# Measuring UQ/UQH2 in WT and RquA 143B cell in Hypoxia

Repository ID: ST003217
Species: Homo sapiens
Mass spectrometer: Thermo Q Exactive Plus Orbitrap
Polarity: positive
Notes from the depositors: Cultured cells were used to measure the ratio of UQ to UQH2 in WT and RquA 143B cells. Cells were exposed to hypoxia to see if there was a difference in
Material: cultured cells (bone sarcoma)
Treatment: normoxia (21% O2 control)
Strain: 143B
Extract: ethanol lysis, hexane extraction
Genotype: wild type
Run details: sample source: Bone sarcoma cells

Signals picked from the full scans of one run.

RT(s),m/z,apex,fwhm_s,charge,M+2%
48,772.513,1.3e6,1,-,-
48,848.552,3.3e5,3,1,-
48,830.511,2.7e5,2,-,-
48,822.535,2.2e5,1,-,-
48,807.556,1.9e5,1,-,-
48,774.526,3.2e5,3,-,-
49,742.561,3.9e5,10,-,-
49,761.482,2.3e5,2,-,-
49,726.542,7.0e5,31,-,-
50,705.530,5.9e5,23,-,-
50,731.555,5.7e5,26,-,-
50,773.595,4.3e5,3,-,-
50,884.597,4.6e5,2,1,-
50,818.613,2.2e5,6,-,-
50,812.603,3.0e5,31,-,-
51,734.570,1.2e7,89,1,-
51,772.587,9.4e5,21,-,-
51,727.546,3.4e5,30,-,-
51,840.567,9.1e5,2,1,14
52,861.494,1.9e5,19,1,-
52,751.526,7.6e5,1,-,-
52,773.484,2.2e5,2,-,-
52,796.537,1.3e6,2,1,-
53,761.485,2.6e5,1,-,-
53,860.494,3.1e5,28,-,-
53,752.517,1.8e6,2,1,-
54,663.452,8.3e5,1,-,-
54,708.487,2.0e6,2,1,11
56,664.462,3.1e6,2,1,9
57,773.589,3.5e5,36,-,-
57,620.437,3.8e6,2,1,8
58,701.408,3.3e5,0,1,-
58,601.520,1.8e5,0,-,-
58,798.596,2.0e5,1,-,-
59,798.574,1.8e5,0,-,-
62,798.579,1.9e5,3,-,-
64,769.557,3.5e6,51,-,-
64,628.536,2.4e5,38,-,-
66,627.534,5.1e5,46,-,-
66,768.554,7.1e6,51,-,-
70,761.485,2.8e5,1,-,-
71,701.411,1.9e5,0,-,-
73,760.875,2.3e5,92,-,-
73,761.483,3.0e5,1,-,-
74,760.585,3.8e7,164,1,12
74,760.301,3.0e5,77,-,-
75,663.452,8.0e5,2,1,12
77,761.486,2.9e5,1,-,-
78,764.587,2.0e5,72,-,-
79,731.534,4.4e5,7,-,-
82,776.558,1.6e6,66,1,-
83,760.361,3.5e5,79,1,-
92,731.555,3.7e5,1,-,-
98,604.535,2.1e5,64,-,-
99,744.557,5.2e6,79,1,-
104,603.532,4.6e5,76,-,-
106,704.531,3.7e5,1,-,-
106,704.515,3.8e5,1,-,-
107,796.587,3.1e5,127,-,-
109,850.557,1.9e5,2,1,13
110,761.483,2.3e5,1,-,-
113,761.484,2.6e5,2,1,-
118,860.497,1.8e5,23,-,-
118,664.536,2.5e5,59,1,-
121,761.483,2.5e5,1,-,-
123,761.482,2.5e5,1,-,-
124,704.554,3.5e5,1,-,-
125,760.471,5.1e5,1,-,-
126,663.573,2.7e5,3,-,-
126,731.550,2.8e5,10,-,-
126,704.560,3.4e5,2,-,-
127,757.555,5.0e5,99,-,-
129,704.567,3.6e5,3,-,-
129,761.484,2.5e5,2,-,-
129,705.582,1.9e5,65,-,-
130,704.560,3.4e5,0,-,-
131,786.484,2.0e5,46,-,-
132,761.484,2.6e5,1,-,-
136,731.556,2.3e5,9,-,-
137,806.569,1.8e6,54,-,-
138,786.486,2.0e5,2,-,-
140,786.486,1.8e5,2,-,-
143,807.573,9.5e5,54,-,-
144,760.874,2.1e5,70,-,-
145,752.559,2.7e6,69,1,-
148,731.571,2.0e5,1,-,-
150,702.544,1.5e6,69,-,-
152,728.537,9.2e5,88,-,-
153,833.588,1.0e6,48,-,-
153,729.540,4.3e5,71,-,-
153,782.568,3.9e6,76,1,-
153,675.542,2.4e5,18,1,-
153,832.585,1.8e6,48,-,-
153,731.563,2.1e5,9,-,-
156,862.632,3.0e5,6,-,-
162,705.595,2.0e5,12,-,-
162,731.568,1.8e5,9,-,-
167,706.538,1.8e7,68,1,-
168,708.544,1.9e6,67,-,-
170,701.562,2.2e5,21,-,-
